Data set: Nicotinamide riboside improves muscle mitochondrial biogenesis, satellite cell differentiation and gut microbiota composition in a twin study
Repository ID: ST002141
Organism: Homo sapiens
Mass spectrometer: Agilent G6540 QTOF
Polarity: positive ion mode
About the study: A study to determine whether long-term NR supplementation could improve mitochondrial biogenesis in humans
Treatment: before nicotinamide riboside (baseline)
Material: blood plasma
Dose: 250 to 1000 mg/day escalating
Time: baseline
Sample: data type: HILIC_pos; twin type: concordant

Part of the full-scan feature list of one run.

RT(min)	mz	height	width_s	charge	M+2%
1.07	829.681	5.4e2	11	1	81
1.07	408.325	5.3e2	5	-	-
1.07	1393.133	5.0e2	3	-	-
1.07	564.438	4.3e2	3	-	-
1.07	708.505	4.2e2	3	-	-
1.07	394.208	4.1e2	4	-	-
1.07	185.079	3.9e2	6	-	-
1.08	418.208	1.9e3	3	-	-
1.08	688.546	1.3e3	6	-	-
1.08	162.127	7.7e2	13	-	-
1.08	356.192	6.9e2	4	-	-
1.08	372.275	6.0e2	16	-	-
1.08	273.218	5.2e2	5	-	-
1.08	803.661	5.1e2	9	-	-
1.08	573.848	5.1e2	10	-	-
1.08	368.277	4.9e2	6	-	-
1.08	385.346	3.8e2	4	-	-
1.09	248.168	1.6e3	3	-	-
1.09	378.324	7.0e2	18	-	-
1.09	428.382	6.4e2	4	-	-
1.09	344.284	5.6e2	8	-	-
1.09	744.586	3.9e2	9	-	-
1.09	1350.077	3.8e2	4	-	-
1.10	414.301	1.8e3	4	-	-
1.10	713.499	1.3e3	4	1	-
1.10	697.525	1.2e3	5	1	-
1.10	494.293	9.1e2	5	-	-
1.10	707.491	8.0e2	19	-	-
1.10	606.450	7.5e2	4	-	-
1.10	562.424	6.2e2	5	-	-
1.10	157.169	5.4e2	5	-	-
1.10	495.296	5.3e2	4	-	-
1.10	290.287	4.8e2	16	-	-
1.10	800.408	4.1e2	2	-	-
1.11	432.310	2.1e3	4	1	-
1.11	330.227	1.5e3	6	1	-
1.11	377.187	5.9e2	2	-	-
1.11	513.817	4.6e2	12	-	-
1.11	426.353	4.4e2	7	-	-
1.11	410.348	4.1e2	7	-	-
1.12	337.143	7.8e2	13	-	-
1.12	210.160	7.2e2	6	-	-
1.12	536.406	5.3e2	3	-	-
1.12	695.508	4.7e2	4	-	-
1.12	251.154	4.3e2	10	-	-
1.12	209.163	4.1e2	3	-	-
1.13	578.416	1.1e3	5	-	-
1.13	333.299	7.6e2	31	-	-
1.13	659.513	6.4e2	9	1	-
1.13	534.390	5.5e2	2	-	-
1.13	213.196	5.4e2	4	-	-
1.13	440.382	5.1e2	6	-	-
1.13	156.114	4.9e2	15	-	-
1.13	364.142	3.9e2	10	-	-
1.14	645.497	2.2e3	5	1	-
1.14	245.092	1.4e3	4	-	-
1.14	143.118	1.3e3	4	-	-
1.14	450.321	1.0e3	5	-	-
1.14	164.103	8.5e2	4	-	-
1.14	168.123	6.5e2	6	-	-
1.14	145.985	6.2e2	15	-	-
1.14	428.338	6.0e2	3	-	-
1.14	150.058	5.7e2	4	-	-
1.14	391.343	5.6e2	7	-	-
1.14	364.307	4.2e2	6	-	-
1.14	396.351	4.1e2	5	-	-
1.15	584.263	1.3e3	10	-	-
1.15	153.066	5.0e2	4	-	-
1.15	633.493	4.7e2	4	-	-
1.15	141.102	4.5e2	7	-	-
1.15	131.162	4.5e2	16	-	-
1.15	454.374	4.0e2	13	-	-
1.15	174.126	3.9e2	4	-	-
1.16	105.954	1.2e3	18	-	-
1.16	336.316	9.8e2	11	-	-
1.16	297.254	7.9e2	4	-	-
1.16	181.133	7.7e2	12	-	-
1.16	688.522	6.2e2	13	-	-
1.16	64.015	5.2e2	15	-	-
1.16	667.258	3.8e2	7	-	-
1.17	626.301	9.0e2	4	-	-
1.17	90.935	8.6e2	7	-	-
1.17	174.149	7.6e2	5	-	-
1.17	634.486	6.3e2	6	-	-
1.17	365.342	5.3e2	16	-	-
1.17	381.339	5.0e2	11	-	-
1.18	619.481	2.4e3	5	-	-
1.18	346.259	2.1e3	4	-	-
1.18	590.321	1.2e3	4	-	-
1.18	377.327	1.2e3	31	1	-
1.18	243.206	5.5e2	5	-	-
1.18	155.117	5.3e2	4	-	-
1.18	100.112	5.2e2	7	-	-
1.18	340.351	5.2e2	12	-	-
1.18	515.412	5.1e2	13	-	-
1.19	628.500	7.9e2	34	-	-
1.19	606.295	7.2e2	4	-	-
1.19	116.107	7.1e2	4	-	-
1.19	590.383	6.8e2	3	-	-
1.19	319.285	5.3e2	24	-	-
1.19	195.077	5.2e2	4	-	-
1.19	351.332	4.9e2	9	-	-
1.20	538.387	2.3e3	4	1	-
1.20	194.118	1.7e3	13	-	-
1.20	356.243	1.6e3	4	1	-
1.20	676.284	1.2e3	5	1	-
1.20	608.463	1.2e3	5	-	-
1.20	328.213	7.6e2	4	-	-
1.20	582.296	7.3e2	3	-	-
1.20	617.466	6.6e2	5	-	-
1.20	358.092	5.7e2	6	-	-
1.20	122.080	5.2e2	7	-	-
1.20	742.445	4.5e2	3	-	-
1.20	89.060	4.4e2	7	-	-
1.20	115.088	3.7e2	9	-	-
1.21	1091.703	1.5e3	3	1	46
1.21	566.322	1.3e3	4	1	-
1.21	299.140	1.2e3	6	-	-
1.21	621.503	9.2e2	3	-	-
1.21	333.302	8.3e2	10	-	-
1.21	602.349	6.6e2	2	-	-
1.21	679.510	5.9e2	21	-	-
1.21	312.161	5.3e2	4	-	-
1.21	347.262	4.9e2	4	-	-
1.21	279.163	4.9e2	7	-	-
1.21	168.121	4.8e2	4	-	-
1.21	109.076	4.3e2	10	-	-
1.21	554.409	3.9e2	4	-	-
1.22	151.096	1.9e3	17	-	-
1.22	549.375	1.3e3	4	-	-
1.22	402.285	9.8e2	4	-	-
1.22	732.343	8.8e2	4	-	-
1.22	351.328	5.7e2	16	-	-
1.22	171.150	5.5e2	12	-	-
1.22	498.399	5.5e2	3	-	-
1.22	538.538	5.4e2	15	-	-
1.22	170.127	4.1e2	8	-	-
1.23	227.174	1.7e3	11	-	-
1.23	195.149	8.7e2	16	-	-
1.23	1023.671	7.5e2	3	-	-
1.23	1025.691	5.9e2	2	-	-
1.23	623.291	5.4e2	4	-	-
1.23	484.389	4.9e2	9	-	-
1.23	243.133	4.7e2	9	-	-
1.24	560.310	2.1e3	4	1	-
1.24	618.481	1.2e3	4	-	-
1.24	276.196	1.0e3	13	-	-
1.24	959.682	8.6e2	2	-	-
1.24	721.585	8.4e2	6	1	-
1.24	611.246	7.1e2	2	-	-
1.24	621.272	6.1e2	4	-	-
1.24	604.434	5.2e2	3	-	-
1.24	581.435	5.0e2	3	-	-
1.24	169.133	5.0e2	10	-	-
1.24	162.129	4.2e2	5	-	-
1.24	440.374	4.1e2	5	-	-
1.24	396.359	4.0e2	9	-	-
1.25	504.343	1.4e3	5	1	-
1.25	593.334	1.3e3	4	1	-
1.25	564.310	9.5e2	4	-	-
1.25	585.376	8.1e2	2	-	-
1.25	322.285	7.9e2	33	-	-
1.25	565.567	7.0e2	10	-	-
1.25	744.460	7.0e2	3	-	-
1.25	428.385	6.5e2	6	-	-
1.25	600.334	5.2e2	4	-	-
1.25	137.071	3.8e2	4	-	-
1.26	428.335	9.7e2	10	-	-
1.26	282.279	9.0e2	9	-	-
1.26	168.123	6.1e2	6	-	-
1.26	528.429	4.7e2	6	-	-
1.27	1061.656	2.3e3	3	1	-
1.27	1029.689	1.9e3	3	1	-
1.27	999.677	1.9e3	3	1	-
1.27	719.569	1.1e3	10	1	-
1.27	717.555	1.0e3	7	1	-
1.27	574.384	7.5e2	2	-	-
1.27	333.297	7.1e2	4	-	-
1.27	710.206	5.2e2	14	-	-
1.27	193.143	4.8e2	5	-	-
1.28	558.296	2.2e3	3	1	-
1.28	601.265	1.3e3	6	1	-
1.28	596.367	1.2e3	4	1	-
1.28	502.328	1.2e3	6	1	-
1.28	598.383	9.5e2	4	-	-
1.28	226.179	8.0e2	9	-	-
1.28	1120.596	6.7e2	2	-	-
1.28	285.298	6.7e2	15	-	-
1.28	576.402	6.3e2	7	-	-
1.28	316.321	5.9e2	26	-	-
1.28	237.230	5.7e2	13	-	-
1.29	590.453	2.5e3	4	1	-
1.29	1037.654	2.3e3	5	-	-
1.29	566.454	2.1e3	4	-	-
1.29	1005.690	1.8e3	4	1	-
1.29	975.677	1.3e3	4	-	-
1.29	466.328	1.3e3	4	-	-
1.29	1096.598	9.3e2	4	-	-
1.29	336.310	8.4e2	13	-	-
1.29	1003.672	7.9e2	2	-	-
1.29	585.228	7.8e2	3	-	-
1.29	467.327	7.6e2	4	-	-
1.29	532.439	5.6e2	16	-	-
1.29	601.464	4.4e2	7	-	-
1.29	410.350	4.1e2	7	-	-
1.29	1277.902	4.0e2	3	-	-
1.30	128.081	2.0e3	2	-	-
1.30	185.077	1.6e3	5	-	-
1.30	513.419	7.2e2	50	-	-
1.30	702.548	7.1e2	6	-	-
1.30	574.316	6.1e2	4	-	-
1.30	1301.903	4.8e2	7	1	97
1.30	229.197	4.8e2	15	-	-
1.30	691.538	4.5e2	6	-	-
1.31	595.257	1.1e3	4	1	-
1.31	1253.895	6.1e2	3	-	-
1.31	588.435	4.6e2	3	-	-
1.32	1117.713	1.5e3	2	1	-
1.32	606.294	1.3e3	3	1	-
1.32	266.223	7.7e2	10	-	-
1.32	1034.718	5.8e2	2	-	-
1.33	272.187	1.6e3	3	-	-
1.33	1073.744	1.6e3	4	1	-
1.33	167.092	1.2e3	3	-	-
1.33	582.292	1.1e3	2	1	-
1.33	562.422	1.1e3	4	1	-
1.33	516.306	5.7e2	4	-	-
1.33	452.314	5.1e2	3	-	-
1.33	199.180	3.8e2	7	-	-
1.34	217.015	1.6e3	5	-	-
1.34	175.988	8.1e2	5	-	-
1.34	776.513	5.6e2	4	-	-
1.35	172.120	1.8e3	4	-	-
1.35	562.327	1.5e3	6	1	-
1.35	136.049	1.5e3	3	-	-
1.35	152.022	7.9e2	4	-	-
1.35	484.400	4.1e2	4	-	-
1.36	72.044	6.2e2	4	-	-
1.37	1059.742	5.9e2	5	-	-
1.38	86.096	2.4e3	2	-	-
1.38	672.288	1.0e3	4	-	-
1.38	1098.634	6.2e2	4	-	-
1.39	534.357	1.3e3	4	-	-
1.39	290.050	1.1e3	5	-	-
1.39	564.309	8.9e2	4	-	-
1.39	339.289	7.1e2	4	-	-
1.39	621.272	5.9e2	4	-	-
1.40	560.311	2.3e3	4	-	-
1.40	1585.017	1.2e3	3	1	-
1.40	532.340	9.1e2	5	-	-
1.40	1583.004	9.0e2	3	-	-
1.40	1055.703	8.5e2	3	-	-
1.40	1096.616	3.8e2	2	-	-
1.41	512.415	2.2e3	45	-	-
1.41	682.329	2.1e3	3	1	-
1.41	581.239	6.9e2	3	-	-
1.41	1094.610	6.8e2	2	-	-
1.41	530.320	5.1e2	4	-	-
1.42	1558.998	2.5e3	2	1	-
1.42	558.294	2.4e3	4	1	-
1.42	987.635	2.0e3	4	-	-
1.42	337.274	8.4e2	4	-	-
1.42	578.390	8.3e2	7	-	-
1.42	534.389	6.3e2	4	-	-
1.43	963.637	1.1e3	4	1	-
1.43	1082.602	7.8e2	3	-	-
1.43	1556.978	6.4e2	2	-	-
1.43	1302.903	4.9e2	6	-	-
1.43	255.143	4.2e2	6	-	-
1.44	258.110	2.4e3	8	-	-
1.44	1532.983	1.2e3	4	1	-
1.44	1069.590	5.4e2	2	-	-
1.44	1278.900	4.9e2	4	-	-
1.45	313.273	1.6e3	5	1	-
1.45	104.107	1.2e3	6	-	-
1.45	1030.127	1.0e3	4	1	-
1.45	599.436	6.9e2	4	-	-
1.45	1253.892	5.2e2	4	-	-
1.45	782.964	4.3e2	4	-	-
1.45	582.425	3.9e2	6	-	-
1.45	283.236	3.8e2	4	-	-
1.46	497.220	1.6e3	4	-	-
1.46	1278.291	7.0e2	2	1	-
1.46	1266.287	5.3e2	2	-	-
1.46	1278.800	4.5e2	2	2	-
1.47	1508.986	1.5e3	4	1	-
1.47	1019.134	1.5e3	4	-	-
1.47	318.227	1.3e3	4	-	-
1.47	1044.587	1.2e3	5	1	-
1.47	770.966	1.2e3	3	2	-
1.48	554.391	2.1e3	5	-	-
1.48	1484.985	8.9e2	3	-	-
1.48	523.296	7.6e2	4	-	-
1.48	1035.643	7.1e2	6	1	-
1.48	425.365	6.9e2	6	-	-
1.48	143.089	4.9e2	4	-	-
1.48	186.077	4.0e2	7	-	-
1.49	987.642	2.2e3	4	1	-
1.49	142.086	2.2e3	7	-	-
1.49	1011.643	1.7e3	3	1	-
1.49	506.325	1.6e3	3	-	-
1.49	506.357	1.5e3	4	-	-
1.49	595.257	1.4e3	4	1	-
1.49	540.306	8.9e2	6	-	-
1.49	999.650	8.0e2	4	1	-
1.49	227.175	7.8e2	4	-	-
1.49	476.315	7.3e2	2	-	-
1.49	440.380	5.4e2	4	-	-
1.50	1001.665	2.4e3	4	1	-
1.50	975.653	2.1e3	3	1	-
1.50	786.599	1.3e3	12	-	-
1.50	384.773	8.2e2	8	-	-
1.50	336.314	7.3e2	5	-	-
1.50	532.284	7.2e2	3	-	-
1.50	59.060	5.5e2	2	-	-
1.50	210.160	4.9e2	4	-	-
1.50	811.601	4.3e2	10	-	-
1.52	640.317	1.4e3	4	1	-
1.52	504.308	1.3e3	4	-	-
1.52	574.315	7.0e2	7	-	-
1.52	520.280	5.6e2	2	-	-
1.52	835.605	5.4e2	11	-	-
1.52	195.184	5.2e2	6	-	-
1.53	132.102	1.8e3	4	-	-
1.53	480.309	1.7e3	3	-	-
1.53	242.222	5.2e2	13	-	-
1.53	220.134	4.4e2	4	-	-
1.53	632.184	3.9e2	4	-	-
1.53	762.586	3.8e2	4	-	-
1.54	584.261	9.4e2	9	-	-
1.54	584.369	7.5e2	4	-	-
1.54	481.344	6.6e2	4	-	-
1.54	322.282	5.6e2	10	-	-
1.54	515.412	5.1e2	5	-	-
1.54	788.607	4.8e2	12	-	-
1.54	119.036	4.6e2	2	-	-
1.54	1206.434	3.8e2	2	-	-
1.54	396.351	3.8e2	3	-	-
1.55	181.083	1.8e3	3	-	-
1.55	286.103	1.7e3	4	-	-
1.55	273.084	1.3e3	2	-	-
1.55	72.080	1.1e3	2	-	-
1.55	159.028	9.4e2	5	-	-
1.55	243.134	7.9e2	12	-	-
1.55	409.372	6.7e2	12	-	-
1.55	711.101	6.1e2	4	-	-
1.55	286.199	5.8e2	4	-	-
1.55	709.100	5.6e2	4	-	-
1.55	399.164	4.1e2	3	-	-
1.55	372.272	4.0e2	9	-	-
1.56	466.332	1.1e3	4	1	-
1.56	300.183	9.1e2	4	-	-
1.56	985.623	5.4e2	2	-	-
1.56	136.051	5.3e2	5	-	-
1.56	283.174	4.5e2	7	-	-
1.56	157.170	4.1e2	6	-	-
1.57	188.071	1.8e3	3	-	-
1.57	935.608	1.1e3	3	1	-
1.57	382.139	8.9e2	4	-	-
1.57	469.387	8.7e2	3	-	-
1.57	234.223	6.9e2	12	-	-
1.57	391.339	6.8e2	6	-	-
1.57	813.010	6.6e2	4	-	-
1.57	307.146	5.7e2	5	-	-
1.57	283.129	5.6e2	3	-	-
1.57	60.080	5.2e2	4	-	-
1.57	243.209	5.0e2	4	-	-
1.57	302.196	4.9e2	8	-	-
1.57	193.142	4.5e2	7	-	-
1.57	309.294	4.4e2	5	-	-
1.57	815.005	3.9e2	5	-	-
1.57	213.196	3.8e2	11	-	-
1.58	226.159	1.5e3	16	-	-
1.58	244.191	1.3e3	9	-	-
1.58	506.263	1.1e3	4	1	-
1.58	301.117	1.0e3	4	-	-
1.58	122.053	5.5e2	9	-	-
1.58	422.346	5.5e2	7	-	-
1.58	156.113	4.1e2	2	-	-
1.58	224.176	3.8e2	4	-	-
1.59	276.197	1.7e3	7	-	-
1.59	299.140	1.3e3	3	-	-
1.59	226.180	7.1e2	4	-	-
1.59	351.328	6.5e2	7	-	-
1.59	450.295	5.7e2	4	-	-
1.59	213.142	5.4e2	6	-	-
1.59	429.338	4.4e2	13	-	-
1.60	316.320	6.1e2	10	-	-
1.60	707.495	5.3e2	8	-	-
1.60	133.074	4.7e2	4	-	-
1.60	141.102	4.3e2	7	-	-
1.61	336.317	9.4e2	15	-	-
1.61	148.112	4.5e2	16	-	-
1.61	595.255	3.9e2	4	-	-
1.62	104.106	6.0e2	3	-	-
1.62	210.162	3.9e2	3	-	-
1.63	452.313	1.5e3	4	-	-
1.63	656.342	7.4e2	4	-	-
1.63	466.293	6.8e2	5	-	-
1.63	150.127	5.7e2	6	-	-
